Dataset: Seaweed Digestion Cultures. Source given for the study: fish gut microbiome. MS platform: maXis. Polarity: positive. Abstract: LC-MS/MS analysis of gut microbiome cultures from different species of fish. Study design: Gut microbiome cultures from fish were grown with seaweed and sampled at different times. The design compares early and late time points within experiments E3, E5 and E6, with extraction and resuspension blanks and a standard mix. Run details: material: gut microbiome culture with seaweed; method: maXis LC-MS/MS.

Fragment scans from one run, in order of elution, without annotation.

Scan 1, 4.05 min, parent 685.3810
```
#1 89.0598,31
#2 177.1090,41
#3 193.0818,35
#4 481.2596,36
#5 613.3436,37
#6 682.8853,50
#7 685.3800,999
```

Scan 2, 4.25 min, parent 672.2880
```
#1 169.0963,61
#2 180.1015,999
#3 181.0979,353
#4 182.0978,41
#5 188.0190,107
#6 198.0576,50
#7 301.1565,43
#8 302.1557,58
#9 306.1849,89
#10 307.1913,25
#11 367.1118,97
#12 587.2883,25
#13 670.2677,59
#14 672.2853,50
```

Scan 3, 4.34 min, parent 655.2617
```
#1 343.1647,281
#2 344.1721,300
#3 450.2031,166
#4 464.2242,116
#5 465.2233,387
#6 466.2320,699
#7 467.2379,274
#8 468.2486,364
#9 469.2481,111
#10 530.1786,584
#11 531.1813,405
#12 532.1831,84
#13 589.3028,111
#14 655.2628,999
```

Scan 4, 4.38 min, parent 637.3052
```
#1 343.1649,999
#2 344.1678,132
#3 429.1802,33
#4 464.2114,28
#5 465.2252,50
#6 466.2408,41
#7 513.2275,29
#8 589.3016,62
#9 637.3047,151
```

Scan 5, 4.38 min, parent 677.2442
```
#1 295.1520,50
#2 301.1543,76
#3 370.1117,59
#4 488.2101,156
#5 489.2160,85
#6 490.2276,57
#7 553.1678,89
#8 554.1927,47
#9 555.1758,89
#10 611.2828,73
#11 677.2434,999
```

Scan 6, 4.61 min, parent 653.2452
```
#1 450.2045,81
#2 456.1434,126
#3 464.2188,284
#4 465.2252,152
#5 468.1580,136
#6 469.1661,247
#7 496.1909,265
#8 528.1628,699
#9 529.1691,999
#10 530.1705,436
#11 531.1676,151
#12 589.2999,219
#13 590.3062,85
#14 653.2470,561
```

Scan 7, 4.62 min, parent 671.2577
```
#1 164.0718,106
#2 179.0973,257
#3 180.1009,205
#4 210.0584,67
#5 244.0437,160
#6 288.1413,68
#7 301.1542,999
#8 302.1613,261
#9 343.1733,79
#10 345.1450,288
#11 347.1594,199
#12 358.1521,128
#13 359.1547,80
#14 367.1194,185
```

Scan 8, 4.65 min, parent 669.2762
```
#1 180.1012,565
#2 301.1531,74
#3 303.1696,304
#4 343.1648,999
#5 344.1692,183
#6 345.1476,77
#7 345.1715,71
#8 358.1522,459
#9 359.1555,70
#10 466.2334,782
#11 467.2393,339
#12 468.2422,101
#13 480.2146,87
#14 590.3118,209
```

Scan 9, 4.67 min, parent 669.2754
```
#1 180.1026,331
#2 300.1420,59
#3 303.1734,142
#4 343.1644,999
#5 344.1675,324
#6 345.1547,48
#7 358.1483,165
#8 359.1585,51
#9 466.2346,899
#10 467.2369,403
#11 468.2395,92
#12 590.3130,265
#13 591.3204,91
#14 622.0323,110
```

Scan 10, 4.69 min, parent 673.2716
```
#1 124.0787,32
#2 180.1018,999
#3 181.1055,199
#4 188.0168,37
#5 301.1578,59
#6 302.1519,26
#7 303.1708,403
#8 304.1734,104
#9 345.1390,29
#10 367.1141,174
#11 368.1162,34
#12 467.2266,22
#13 470.2336,28
#14 548.1860,41
```

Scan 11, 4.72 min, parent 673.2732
```
#1 180.1016,999
#2 181.1034,91
#3 182.0812,35
#4 188.0196,91
#5 287.1404,21
#6 301.1551,107
#7 302.1615,70
#8 303.1692,129
#9 304.1783,26
#10 367.1145,364
#11 368.1144,65
#12 369.1099,33
```

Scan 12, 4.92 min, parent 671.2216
```
#1 254.8264,39
#2 308.7643,53
#3 327.1417,47
#4 345.1438,999
#5 346.1514,735
#6 347.1543,175
#7 368.7185,40
```

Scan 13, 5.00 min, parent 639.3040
```
#1 207.1127,134
#2 286.1285,63
#3 288.1488,91
#4 301.1550,635
#5 302.1608,80
#6 328.1375,65
#7 413.1721,112
#8 429.1662,999
#9 430.1680,211
#10 431.1819,320
#11 432.1849,116
#12 516.2371,134
#13 637.2852,495
#14 639.3019,177
```

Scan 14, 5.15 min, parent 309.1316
```
#1 80.9476,41
#2 96.0804,31
#3 124.0749,160
#4 125.0763,25
#5 185.1079,41
#6 186.1148,645
#7 187.1217,999
#8 188.1243,121
#9 193.1261,22
#10 309.1313,95
```

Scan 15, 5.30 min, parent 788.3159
```
#1 254.8283,63
#2 309.1247,286
#3 464.2167,76
#4 465.2213,97
#5 466.2360,122
#6 467.2367,67
#7 468.2336,77
#8 498.1483,135
#9 530.1764,308
#10 531.1816,142
#11 589.2997,155
#12 655.2624,999
#13 656.2645,359
#14 657.2666,157
```

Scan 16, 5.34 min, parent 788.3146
```
#1 309.1241,76
#2 530.1768,49
#3 569.2439,79
#4 595.2575,80
#5 596.2582,107
#6 597.2731,187
#7 598.2703,64
#8 655.2607,197
#9 656.2675,100
#10 661.2147,999
#11 662.2176,508
#12 663.2147,161
#13 664.2168,97
#14 786.3008,245
```

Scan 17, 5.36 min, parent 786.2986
```
#1 193.0884,74
#2 251.0901,53
#3 309.1232,116
#4 426.6733,68
#5 569.2471,61
#6 595.2629,57
#7 596.2651,185
#8 597.2718,154
#9 655.2631,107
#10 661.2155,999
#11 662.2214,582
#12 663.2089,155
#13 664.2200,59
#14 786.2976,136
```

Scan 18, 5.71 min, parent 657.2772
```
#1 124.0755,47
#2 180.1016,999
#3 181.1049,94
#4 188.0197,23
#5 301.1559,33
#6 303.1699,447
#7 304.1733,112
#8 367.1145,78
#9 466.2353,20
#10 532.1927,56
```

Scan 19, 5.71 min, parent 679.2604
```
#1 123.0804,64
#2 151.0728,54
#3 179.0642,52
#4 202.0833,444
#5 313.1513,999
#6 314.1557,282
#7 325.1531,689
#8 326.1537,145
#9 377.0984,134
#10 389.0861,66
#11 679.2595,404
```

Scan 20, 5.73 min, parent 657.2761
```
#1 80.9487,29
#2 180.1010,999
#3 181.1072,113
#4 188.0189,76
#5 235.1298,29
#6 254.8216,35
#7 261.1425,41
#8 301.1551,52
#9 303.1689,519
#10 304.1733,81
#11 306.7681,32
#12 367.1157,117
#13 369.1153,57
#14 532.1947,47
```

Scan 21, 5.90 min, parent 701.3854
```
#1 80.9493,24
#2 223.0899,25
#3 237.1073,32
#4 543.2051,27
#5 559.3770,51
#6 560.3883,30
#7 595.3295,22
#8 621.4201,315
#9 622.4238,121
#10 623.4385,19
#11 683.3782,56
#12 684.3832,26
#13 685.3955,19
#14 701.3861,999
```

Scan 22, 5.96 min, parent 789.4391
```
#1 181.0815,37
#2 223.0938,42
#3 256.8195,50
#4 343.1324,37
#5 435.1928,41
#6 496.2389,291
#7 497.2446,73
#8 648.4422,63
#9 655.2609,73
#10 709.4734,218
#11 710.4845,98
#12 771.4282,47
#13 789.4344,999
```

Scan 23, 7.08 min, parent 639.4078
```
#1 123.0392,64
#2 123.0808,56
#3 175.0350,44
#4 198.8635,59
#5 237.1111,58
#6 258.8145,51
#7 295.1506,52
#8 639.4085,999
```

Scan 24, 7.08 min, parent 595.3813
```
#1 123.0404,52
#2 179.0679,55
#3 195.0987,44
#4 209.0818,42
#5 235.1276,51
#6 237.1117,45
#7 307.1484,37
#8 324.7705,35
#9 337.1689,38
#10 595.3826,999
```

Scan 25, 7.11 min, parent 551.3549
```
#1 80.9486,57
#2 123.0415,65
#3 137.0582,51
#4 138.9058,100
#5 140.9016,73
#6 165.0851,84
#7 179.0678,54
#8 198.8592,127
#9 200.8562,61
#10 254.8212,70
#11 256.8191,87
#12 258.8175,132
#13 377.2673,49
#14 551.3556,999
```

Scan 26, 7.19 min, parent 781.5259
```
#1 137.0568,35
#2 196.8640,37
#3 237.1133,56
#4 254.8199,64
#5 256.8217,150
#6 258.8165,55
#7 260.8153,35
#8 314.7791,41
#9 372.7344,52
#10 374.7368,68
#11 430.6941,36
#12 432.6930,60
#13 434.6912,33
#14 781.5286,999
```

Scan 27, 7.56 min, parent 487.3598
```
#1 80.9483,21
#2 82.9451,15
#3 123.0385,13
#4 138.9066,23
#5 196.8630,11
#6 198.8598,14
#7 254.8201,14
#8 256.8184,11
#9 263.0467,82
#10 319.1084,93
#11 320.1141,21
#12 375.1725,149
#13 376.1738,34
#14 487.3599,999
```

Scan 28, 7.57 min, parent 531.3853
```
#1 123.0423,33
#2 163.0712,24
#3 296.1598,18
#4 473.3225,17
#5 531.3864,999
```

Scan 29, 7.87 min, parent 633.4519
```
#1 80.9478,50
#2 123.0403,61
#3 197.0823,45
#4 208.8903,45
#5 211.0934,46
#6 237.1088,52
#7 254.8223,61
#8 256.8203,54
#9 633.4562,999
```

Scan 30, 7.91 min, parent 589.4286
```
#1 123.0408,94
#2 200.9535,63
#3 211.0942,55
#4 256.8170,60
#5 267.1151,81
#6 271.1094,59
#7 305.1291,55
#8 309.1675,95
#9 589.4290,999
```

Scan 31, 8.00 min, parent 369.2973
```
#1 80.9479,130
#2 123.0416,52
#3 138.9036,49
#4 179.0687,59
#5 196.8653,66
#6 237.1082,130
#7 369.2973,999
```

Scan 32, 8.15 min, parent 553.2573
```
#1 123.0394,62
#2 137.0589,54
#3 151.0716,35
#4 196.8650,36
#5 197.0786,34
#6 198.8628,39
#7 207.1002,33
#8 209.0790,46
#9 237.1122,35
#10 258.8158,35
#11 317.0936,35
#12 419.1810,48
#13 420.1954,35
#14 553.2565,999
```

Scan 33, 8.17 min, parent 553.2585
```
#1 80.9480,97
#2 123.0404,73
#3 196.8637,53
#4 197.0789,52
#5 198.8602,88
#6 237.1084,131
#7 251.1214,59
#8 258.8158,134
#9 277.2182,52
#10 309.1255,61
#11 419.1818,81
#12 420.1819,78
#13 551.3734,58
#14 553.2558,999
```

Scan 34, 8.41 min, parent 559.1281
```
#1 121.0627,19
#2 137.0555,24
#3 179.0648,18
#4 181.0821,40
#5 195.1038,23
#6 197.0739,19
#7 209.0791,32
#8 211.0937,29
#9 224.0646,23
#10 237.1079,18
#11 253.1071,30
#12 283.1193,27
#13 557.2561,18
#14 559.1310,999
```

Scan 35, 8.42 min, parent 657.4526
```
#1 123.0419,59
#2 177.0883,44
#3 180.0742,44
#4 196.8664,69
#5 197.0800,69
#6 216.9185,46
#7 237.1062,48
#8 251.1253,46
#9 254.8181,63
#10 281.0955,50
#11 655.3547,48
#12 655.4220,63
#13 657.4549,999
```

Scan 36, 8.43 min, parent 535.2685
```
#1 179.0681,87
#2 193.0847,81
#3 207.0301,108
#4 223.0625,406
#5 225.0425,151
#6 266.9990,243
#7 279.1212,94
#8 285.0107,230
#9 299.0636,252
#10 355.0720,477
#11 356.0658,124
#12 435.2567,107
#13 508.2699,97
#14 535.2707,999
```

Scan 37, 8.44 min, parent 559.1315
```
#1 121.0651,28
#2 123.0407,32
#3 137.0561,50
#4 158.9630,32
#5 197.0789,34
#6 210.0791,26
#7 210.9619,47
#8 211.0941,38
#9 237.1074,30
#10 297.1234,25
#11 357.0600,24
#12 471.4229,27
#13 559.1305,999
```

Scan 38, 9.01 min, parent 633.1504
```
#1 123.0403,41
#2 181.0816,18
#3 193.0827,24
#4 195.0991,19
#5 209.0780,22
#6 237.1102,16
#7 242.8491,29
#8 249.1086,16
#9 287.0064,23
#10 312.7844,16
#11 356.0721,18
#12 357.0731,30
#13 631.4920,26
#14 633.1496,999
```

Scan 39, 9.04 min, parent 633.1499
```
#1 123.0431,69
#2 181.0828,75
#3 184.8880,62
#4 193.0854,68
#5 226.9512,54
#6 237.1141,50
#7 242.8441,64
#8 253.1036,51
#9 256.8152,48
#10 302.8049,53
#11 351.1760,49
#12 630.3253,65
#13 631.4715,60
#14 633.1506,999
```

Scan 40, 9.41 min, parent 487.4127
```
#1 80.9479,36
#2 82.9456,32
#3 123.0411,34
#4 137.0544,24
#5 158.9657,44
#6 179.0648,23
#7 181.0839,30
#8 184.8877,38
#9 197.0767,29
#10 209.0748,39
#11 237.1083,25
#12 271.1152,23
#13 485.3972,63
#14 487.4132,999
```

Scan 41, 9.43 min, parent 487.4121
```
#1 80.9493,100
#2 90.9771,61
#3 123.0408,150
#4 181.0841,66
#5 184.8883,92
#6 195.0983,76
#7 209.0809,134
#8 211.0931,76
#9 237.1097,61
#10 283.1171,93
#11 311.1535,60
#12 341.1547,60
#13 485.3957,197
#14 487.4115,999
```

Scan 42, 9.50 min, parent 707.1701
```
#1 123.0411,23
#2 137.0585,10
#3 181.0837,12
#4 197.0796,13
#5 216.9206,11
#6 223.0637,17
#7 223.0918,9
#8 237.1108,15
#9 256.8203,10
#10 283.1160,10
#11 293.1386,14
#12 351.1878,9
#13 355.0719,13
#14 707.1677,999
```

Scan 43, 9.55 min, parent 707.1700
```
#1 123.0401,146
#2 137.0565,142
#3 177.0889,71
#4 181.0825,81
#5 197.0772,140
#6 209.0795,132
#7 211.0999,74
#8 223.0972,83
#9 237.1107,126
#10 242.8475,74
#11 256.8170,64
#12 335.1839,111
#13 369.1490,71
#14 707.1704,999
```

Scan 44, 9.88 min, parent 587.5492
```
#1 123.0416,40
#2 137.0569,19
#3 179.1023,22
#4 193.0846,44
#5 195.0990,21
#6 197.0795,25
#7 206.8941,25
#8 209.0803,26
#9 235.1299,23
#10 237.1082,19
#11 527.4452,23
#12 529.4664,23
#13 585.4830,111
#14 587.5483,999
```

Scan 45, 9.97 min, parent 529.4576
```
#1 123.0420,54
#2 137.0574,35
#3 179.0675,29
#4 181.0803,34
#5 193.0805,21
#6 195.0975,34
#7 209.0782,45
#8 223.0957,21
#9 237.1081,22
#10 251.1296,21
#11 267.1212,23
#12 295.1544,22
#13 527.4448,117
#14 529.4573,999
```

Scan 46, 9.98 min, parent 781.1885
```
#1 123.0414,57
#2 137.0570,71
#3 181.0823,62
#4 193.0836,55
#5 195.0994,40
#6 197.0784,48
#7 198.8613,41
#8 206.8917,48
#9 209.0751,42
#10 216.9252,61
#11 237.1078,59
#12 258.8151,34
#13 265.1061,39
#14 781.1862,999
```

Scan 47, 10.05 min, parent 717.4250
```
#1 123.0416,129
#2 137.0572,77
#3 181.0827,103
#4 209.0808,91
#5 482.2519,76
#6 497.2821,189
#7 669.4036,598
#8 670.4108,999
#9 671.4137,367
#10 672.4176,85
#11 687.4183,147
#12 702.4008,223
#13 703.4020,105
#14 717.4237,207
```

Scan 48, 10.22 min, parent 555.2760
```
#1 123.0410,999
#2 181.0820,387
#3 193.0820,569
#4 209.0789,369
#5 223.0934,409
#6 235.1292,347
#7 237.1082,745
#8 251.1274,361
#9 293.1339,485
#10 309.1285,304
#11 309.1662,377
#12 311.1439,559
#13 553.2878,599
#14 555.2826,311
```

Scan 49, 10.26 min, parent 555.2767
```
#1 123.0407,999
#2 137.0563,531
#3 179.0679,353
#4 181.0830,329
#5 193.0837,291
#6 195.0987,407
#7 197.0776,253
#8 209.0760,265
#9 235.1299,257
#10 237.1099,523
#11 251.1255,277
#12 267.1207,265
#13 311.1454,265
#14 553.2876,604
```

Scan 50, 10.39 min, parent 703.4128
```
#1 123.0436,129
#2 137.0565,108
#3 197.0765,150
#4 209.0793,121
#5 211.0925,117
#6 237.1091,118
#7 483.2299,168
#8 645.3723,196
#9 671.3857,999
#10 672.3892,451
#11 686.4075,107
#12 701.4236,116
#13 701.5731,149
#14 703.4129,372
```

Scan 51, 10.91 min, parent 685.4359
```
#1 123.0417,136
#2 137.0581,98
#3 179.0677,88
#4 181.0854,75
#5 197.0785,88
#6 209.0775,149
#7 216.9216,161
#8 237.1097,201
#9 253.1078,101
#10 323.1445,86
#11 627.5664,229
#12 683.5564,86
#13 683.6217,224
#14 685.4354,999
```

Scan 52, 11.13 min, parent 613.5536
```
#1 123.0431,109
#2 137.0568,63
#3 158.9648,52
#4 181.0822,55
#5 195.1007,69
#6 197.0790,88
#7 209.0782,57
#8 216.9218,103
#9 237.1076,99
#10 309.1642,47
#11 323.1446,45
#12 611.3099,58
#13 611.3408,56
#14 613.5533,999
```

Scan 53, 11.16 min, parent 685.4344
```
#1 123.0425,81
#2 137.0559,77
#3 181.0847,67
#4 193.0850,52
#5 209.0792,49
#6 216.9220,128
#7 226.9511,93
#8 235.1308,49
#9 237.1103,94
#10 249.1093,48
#11 251.1217,57
#12 253.1053,68
#13 683.6258,114
#14 685.4344,999
```

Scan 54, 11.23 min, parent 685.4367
```
#1 685.4363,999
```

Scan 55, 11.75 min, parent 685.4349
```
#1 123.0413,86
#2 137.0578,47
#3 163.0740,41
#4 181.0834,79
#5 193.0829,50
#6 197.0755,39
#7 209.0772,56
#8 216.9202,96
#9 226.9515,97
#10 237.1104,56
#11 251.1259,42
#12 295.1503,41
#13 683.6300,140
#14 685.4350,999
```

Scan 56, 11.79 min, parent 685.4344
```
#1 123.0409,81
#2 137.0560,42
#3 158.9633,67
#4 181.0838,42
#5 197.0764,42
#6 216.9231,116
#7 221.1155,53
#8 223.0940,36
#9 226.9512,115
#10 237.1089,64
#11 295.1499,57
#12 325.1620,36
#13 683.6327,147
#14 685.4365,999
```

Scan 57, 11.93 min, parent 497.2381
```
#1 90.9770,704
#2 123.0416,488
#3 158.9644,999
#4 179.0668,380
#5 181.0827,335
#6 193.0843,198
#7 197.0768,295
#8 209.0774,251
#9 226.9510,427
#10 237.1091,361
#11 251.1243,212
#12 277.1428,195
#13 311.1470,222
#14 495.2488,240
```

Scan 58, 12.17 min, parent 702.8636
```
#1 90.9765,50
#2 158.9637,228
#3 226.9513,999
#4 227.9551,47
#5 294.9383,52
#6 362.9254,195
#7 430.9141,73
```

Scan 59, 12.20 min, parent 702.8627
```
#1 90.9772,65
#2 158.9633,222
#3 226.9502,999
#4 227.9541,59
#5 280.8937,52
#6 294.9374,43
#7 359.8911,22
#8 362.9265,125
#9 430.9120,51
```
